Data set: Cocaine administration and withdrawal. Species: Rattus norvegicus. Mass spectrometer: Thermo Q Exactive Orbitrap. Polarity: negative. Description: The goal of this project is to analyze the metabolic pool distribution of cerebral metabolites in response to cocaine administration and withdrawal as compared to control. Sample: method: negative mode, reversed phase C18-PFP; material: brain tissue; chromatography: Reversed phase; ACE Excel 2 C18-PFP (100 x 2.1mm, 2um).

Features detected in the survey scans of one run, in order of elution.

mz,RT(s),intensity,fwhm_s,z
624.1,319,1.4e4,2,-
443.1,319,1.3e4,3,-
525.4,319,1.2e4,2,-
477.3,319,1.1e4,4,-
151.2,319,1.1e4,1,-
838.4,319,8.6e3,2,-
634.0,319,3.5e4,2,-
559.6,319,3.4e4,3,1
684.4,319,1.5e4,3,-
827.7,319,1.2e4,4,-
730.0,319,1.1e4,4,-
800.6,319,1.1e4,1,-
961.0,319,1.1e4,2,-
561.5,319,1.1e4,2,-
657.0,320,3.4e4,4,-
295.4,320,3.0e4,2,-
386.5,320,2.6e4,3,-
909.9,320,2.3e4,2,-
657.5,320,2.3e4,5,-
480.5,320,2.2e4,3,-
727.3,320,2.1e4,3,-
158.1,320,1.6e4,3,-
883.3,320,1.6e4,4,-
635.6,320,1.5e4,8,-
336.6,320,1.2e4,3,-
169.1,320,1.2e4,5,-
609.9,320,3.7e4,2,-
877.2,320,3.6e4,5,-
459.5,320,3.6e4,3,-
307.3,320,3.4e4,3,-
415.0,320,3.3e4,6,-
785.1,320,3.0e4,3,-
483.0,320,2.9e4,3,-
923.5,320,2.6e4,3,1
423.0,320,2.6e4,2,-
682.8,320,2.5e4,3,-
690.0,320,2.5e4,2,-
649.9,320,2.3e4,3,-
144.9,320,2.2e4,3,-
335.2,320,1.9e4,4,-
773.4,320,1.4e4,6,-
87.0,320,1.1e4,10,-
811.1,320,1.1e4,5,-
651.6,320,8.4e3,6,-
503.4,320,3.5e4,3,-
789.6,320,3.4e4,4,-
271.3,320,2.8e4,3,-
933.2,320,2.6e4,3,-
467.2,320,2.5e4,4,-
819.6,320,2.3e4,3,-
404.2,320,2.2e4,3,-
293.2,320,2.1e4,3,-
812.5,320,2.0e4,3,-
910.4,320,1.9e4,3,-
970.7,320,1.8e4,6,-
714.9,320,1.8e4,2,-
457.3,320,1.7e4,3,-
929.6,320,1.5e4,2,1
493.3,320,1.4e4,4,-
187.1,320,9.3e3,2,-
969.8,320,9.0e3,5,-
920.9,321,3.3e4,2,-
903.4,321,3.2e4,3,-
365.6,321,3.2e4,3,-
544.4,321,3.0e4,4,-
826.8,321,2.1e4,2,-
832.9,321,2.0e4,4,-
692.8,321,1.8e4,5,-
381.3,321,1.8e4,3,-
908.3,321,1.6e4,2,-
587.4,321,1.5e4,3,-
967.7,321,1.4e4,1,-
623.3,321,1.2e4,5,-
165.1,321,1.1e4,3,-
677.6,321,9.9e3,5,-
141.1,321,9.9e3,2,-
105.0,321,7.0e3,5,-
337.1,321,2.3e4,5,-
93.0,321,1.7e4,2,-
973.0,321,1.6e4,6,-
437.4,321,1.0e4,2,-
351.2,322,2.9e4,1,-
932.1,322,2.4e4,3,-
121.0,322,1.6e4,6,-
773.9,322,1.4e4,3,-
199.2,322,1.3e4,5,-
469.4,322,7.5e3,4,-
410.4,322,1.1e4,3,-
656.5,322,8.2e3,5,-
654.8,322,2.6e4,2,-
287.2,322,2.0e4,5,-
943.2,322,1.8e4,3,-
556.3,322,1.3e4,2,-
665.6,322,1.2e4,5,-
546.2,322,1.0e4,1,-
928.5,323,3.6e4,2,-
856.2,323,3.5e4,3,-
511.3,323,3.3e4,2,-
915.6,323,2.0e4,3,-
936.1,323,2.0e4,3,-
501.4,323,2.0e4,2,-
367.3,323,1.8e4,2,-
398.9,323,1.7e4,3,-
230.3,323,1.6e4,2,-
951.5,323,1.1e4,3,-
385.5,323,1.1e4,4,-
99.2,323,5.8e3,3,-
110.9,323,5.8e3,2,-
672.8,323,3.4e4,3,-
683.8,323,3.3e4,5,-
930.1,323,2.8e4,2,-
649.7,323,2.5e4,5,-
586.4,323,2.4e4,1,-
987.2,323,2.4e4,3,-
377.0,323,2.4e4,3,-
398.3,323,2.2e4,2,-
264.2,323,2.0e4,3,-
573.4,323,2.0e4,5,-
495.4,323,1.7e4,3,-
183.2,323,1.6e4,3,-
203.2,323,1.3e4,2,-
934.2,323,1.2e4,4,-
390.4,323,1.2e4,4,-
787.5,323,1.0e4,3,-
712.8,323,1.0e4,2,-
667.2,323,1.0e4,4,-
718.8,323,1.0e4,3,-
201.2,323,7.5e3,3,-
523.1,324,3.4e4,3,-
824.5,324,2.9e4,4,1
311.3,324,2.9e4,2,-
913.0,324,2.6e4,5,-
869.4,324,2.5e4,3,-
748.5,324,2.4e4,2,-
896.7,324,2.1e4,2,-
507.3,324,1.9e4,2,-
404.6,324,1.6e4,2,-
342.3,324,1.6e4,3,-
669.5,324,1.5e4,3,-
772.2,324,1.5e4,3,-
812.9,324,1.4e4,2,-
318.7,324,1.4e4,3,-
321.3,324,1.4e4,3,-
980.8,324,1.3e4,3,-
627.4,324,1.3e4,3,-
626.1,324,9.6e3,3,-
989.7,324,8.9e3,4,-
790.6,324,3.1e4,2,-
313.2,324,2.8e4,3,-
896.2,324,2.6e4,3,-
671.3,324,2.3e4,3,-
867.2,324,1.8e4,2,-
225.3,324,1.6e4,4,-
397.3,324,1.6e4,3,-
820.3,324,1.3e4,3,-
371.3,324,1.1e4,5,-
696.3,324,1.1e4,2,-
785.5,324,1.0e4,2,-
763.6,324,8.0e3,3,-
863.0,324,3.7e4,2,-
821.7,324,3.7e4,2,-
877.3,324,3.5e4,3,1
728.6,324,3.2e4,2,-
417.5,324,2.1e4,5,-
296.2,324,2.0e4,1,-
932.8,324,1.9e4,3,-
472.4,324,1.9e4,3,-
715.1,324,1.8e4,1,-
455.4,324,1.7e4,4,-
976.2,324,1.6e4,1,-
613.2,324,1.6e4,3,-
604.6,324,1.6e4,2,-
89.0,324,1.1e4,5,-
758.5,324,1.0e4,4,-
189.0,324,7.5e3,2,-
413.0,325,3.7e4,1,-
571.4,325,3.4e4,3,-
375.2,325,2.6e4,2,-
675.4,325,2.2e4,3,-
975.4,325,1.6e4,2,-
299.4,325,1.3e4,3,-
952.1,325,1.3e4,4,-
185.1,325,1.1e4,1,-
431.3,325,1.0e4,8,-
706.4,325,1.0e4,1,-
805.1,325,8.1e3,2,-
485.3,325,8.0e3,2,-
285.4,325,3.5e4,1,-
822.2,325,2.1e4,5,-
917.3,325,2.0e4,1,-
977.4,325,2.0e4,1,-
782.7,325,1.9e4,2,-
317.3,325,1.9e4,3,-
799.9,325,7.5e3,4,-
751.7,325,2.7e4,2,-
406.5,325,2.6e4,3,-
229.2,325,2.5e4,1,-
460.5,325,2.1e4,4,-
879.6,325,1.2e4,3,-
916.1,325,1.2e4,1,-
978.9,326,3.2e4,2,-
403.3,326,2.9e4,2,-
868.3,326,2.7e4,3,-
465.4,326,2.6e4,3,-
543.4,326,2.4e4,3,-
369.3,326,2.3e4,4,-
655.3,326,2.1e4,3,-
161.1,326,1.9e4,2,-
478.4,326,1.8e4,2,-
145.1,326,1.7e4,1,-
319.3,326,1.7e4,3,-
881.0,326,1.7e4,2,-
487.3,326,1.7e4,2,-
731.5,326,1.5e4,8,-
753.3,326,1.4e4,3,-
360.6,326,1.3e4,4,-
157.1,326,3.5e4,4,-
579.2,326,3.3e4,3,-
115.0,326,2.9e4,5,-
682.7,326,2.9e4,2,-
461.5,326,2.8e4,2,-
729.3,326,2.6e4,6,-
684.3,326,2.3e4,3,-
988.7,326,2.2e4,2,-
322.4,326,1.8e4,4,-
91.1,326,1.7e4,3,-
389.1,326,1.7e4,2,-
954.9,326,1.6e4,3,-
807.6,326,1.5e4,3,-
800.5,326,1.1e4,2,-
109.0,326,9.2e3,2,-
701.8,327,3.6e4,3,-
703.6,327,3.4e4,2,-
717.7,327,3.4e4,3,-
556.6,327,3.3e4,3,-
979.6,327,2.8e4,3,-
101.0,327,2.8e4,4,-
920.2,327,2.6e4,2,-
184.1,327,2.3e4,5,-
870.3,327,2.3e4,2,-
982.1,327,2.1e4,5,-
959.6,327,2.0e4,2,-
85.2,327,1.7e4,2,-
349.2,327,1.7e4,2,-
113.0,327,1.4e4,2,-
573.5,327,1.2e4,2,-
526.2,327,1.2e4,4,-
783.6,327,2.7e4,4,-
980.1,327,2.2e4,6,-
664.3,327,2.0e4,2,-
277.2,327,1.8e4,3,-
439.0,327,1.8e4,4,-
232.3,327,1.6e4,2,-
94.9,327,1.5e4,5,-
439.5,327,1.4e4,4,-
539.0,327,3.3e4,4,-
882.1,327,2.9e4,4,-
819.3,327,2.6e4,6,-
910.1,327,2.0e4,5,-
951.0,327,1.9e4,3,-
635.7,327,1.8e4,2,-
370.2,327,1.3e4,3,-
742.6,327,8.8e3,5,-
895.1,328,3.6e4,3,-
756.4,328,3.3e4,2,-
911.1,328,3.0e4,6,-
719.7,328,2.7e4,4,-
361.4,328,2.0e4,2,-
629.3,328,1.9e4,2,-
185.1,328,1.6e4,4,-
878.3,328,1.5e4,5,-
672.0,328,1.1e4,4,-
201.2,328,8.8e3,3,-
105.0,328,8.0e3,6,-
927.4,328,3.7e4,2,-
782.6,328,3.6e4,4,-
355.4,328,3.1e4,2,-
614.1,328,3.1e4,3,-
687.3,328,2.7e4,4,-
335.3,328,2.6e4,2,-
415.4,328,2.0e4,2,-
383.3,328,1.7e4,7,-
790.6,328,1.5e4,4,-
424.1,328,1.5e4,4,-
827.9,328,1.3e4,8,-
389.3,328,1.1e4,4,-
937.4,328,9.1e3,2,-
393.5,329,3.6e4,3,-
661.7,329,3.3e4,3,-
524.4,329,3.2e4,2,-
246.3,329,3.0e4,2,-
686.3,329,2.9e4,2,-
926.4,329,2.7e4,4,-
381.6,329,2.6e4,3,-
931.1,329,2.5e4,5,-
877.7,329,2.5e4,2,-
690.7,329,2.4e4,5,-
663.9,329,2.3e4,4,-
628.3,329,2.1e4,2,-
670.2,329,1.8e4,4,-
604.7,329,1.8e4,3,-
805.9,329,1.6e4,4,-
429.0,329,8.0e3,5,-
321.3,329,6.0e3,4,-
392.3,329,3.2e4,6,-
448.5,329,3.2e4,5,-
247.2,329,2.3e4,3,-
410.4,329,2.1e4,2,-
592.6,329,2.0e4,2,-
919.2,329,1.8e4,2,-
956.0,329,1.7e4,6,-
762.7,329,1.5e4,2,-
799.6,329,1.3e4,3,-
756.9,329,1.2e4,4,-
314.9,329,3.8e4,2,-
427.1,329,3.4e4,2,-
316.1,329,1.9e4,4,-
794.5,329,1.9e4,1,-
229.2,329,1.6e4,2,-
811.6,329,1.4e4,5,-
980.7,329,1.4e4,3,-
461.4,329,1.1e4,2,-
99.1,329,1.0e4,2,-
596.6,329,7.0e3,1,-
841.5,329,6.2e3,5,-
299.3,330,1.8e4,2,-
798.4,330,1.4e4,5,-
694.7,330,9.5e3,4,-
138.1,330,8.6e3,1,-
145.0,330,8.6e3,6,-
219.3,330,6.8e3,5,-
348.4,330,6.6e3,7,-
693.3,330,6.4e3,3,-
993.9,330,5.8e3,4,-
319.5,330,3.6e4,2,-
903.3,330,2.4e4,4,-
683.5,330,1.3e4,2,-
707.5,330,1.1e4,3,-
300.4,330,7.6e3,4,-
400.4,330,7.5e3,7,-
940.5,330,7.2e3,3,-
371.3,330,5.7e3,3,-
836.4,331,2.8e4,6,-
822.4,331,2.5e4,2,1
891.2,331,2.4e4,2,-
855.4,331,2.1e4,2,-
320.2,331,1.8e4,3,-
928.3,331,1.5e4,2,-
865.4,331,1.3e4,1,-
291.3,331,1.2e4,2,-
828.6,331,1.2e4,3,-
407.4,331,1.1e4,3,-
680.8,331,1.1e4,3,-
770.9,331,1.0e4,2,-
710.2,331,1.0e4,8,-
938.3,331,9.8e3,5,-
384.5,331,7.7e3,5,-
907.5,331,6.9e3,4,-
678.6,331,6.9e3,4,-
714.7,331,6.3e3,4,-
901.4,331,3.4e4,4,-
221.2,331,2.3e4,2,-
894.6,331,2.2e4,3,-
869.7,331,2.0e4,2,-
664.5,331,2.0e4,3,-
908.2,331,1.7e4,4,-
818.6,331,1.7e4,3,-
407.0,331,1.5e4,2,-
611.1,331,1.4e4,2,-
631.7,331,1.1e4,3,-
314.5,331,9.0e3,4,-
413.3,331,8.8e3,4,-
715.5,331,8.7e3,2,-
921.9,331,8.3e3,4,-
812.5,331,6.7e3,5,-
959.3,331,2.8e4,6,-
633.7,331,2.5e4,10,-
914.2,331,2.0e4,4,-
883.5,331,1.9e4,4,-
143.1,331,1.6e4,6,-
533.3,331,8.4e3,4,-
594.7,331,7.5e3,7,-
341.4,331,7.2e3,5,-
457.4,331,6.7e3,3,-
884.5,332,2.4e4,3,-
916.1,332,1.9e4,4,-
918.0,332,1.7e4,5,-
819.7,332,1.6e4,5,-
479.5,332,1.6e4,4,-
610.6,332,1.4e4,4,-
399.2,332,1.0e4,2,-
237.2,332,9.8e3,2,-
925.1,332,8.2e3,5,-
679.4,332,6.6e3,2,-
936.2,332,6.1e3,6,-
792.7,332,5.9e3,5,-
456.6,332,5.8e3,2,-
576.8,332,5.8e3,2,-
358.4,332,2.6e4,2,-
460.5,332,1.8e4,7,-
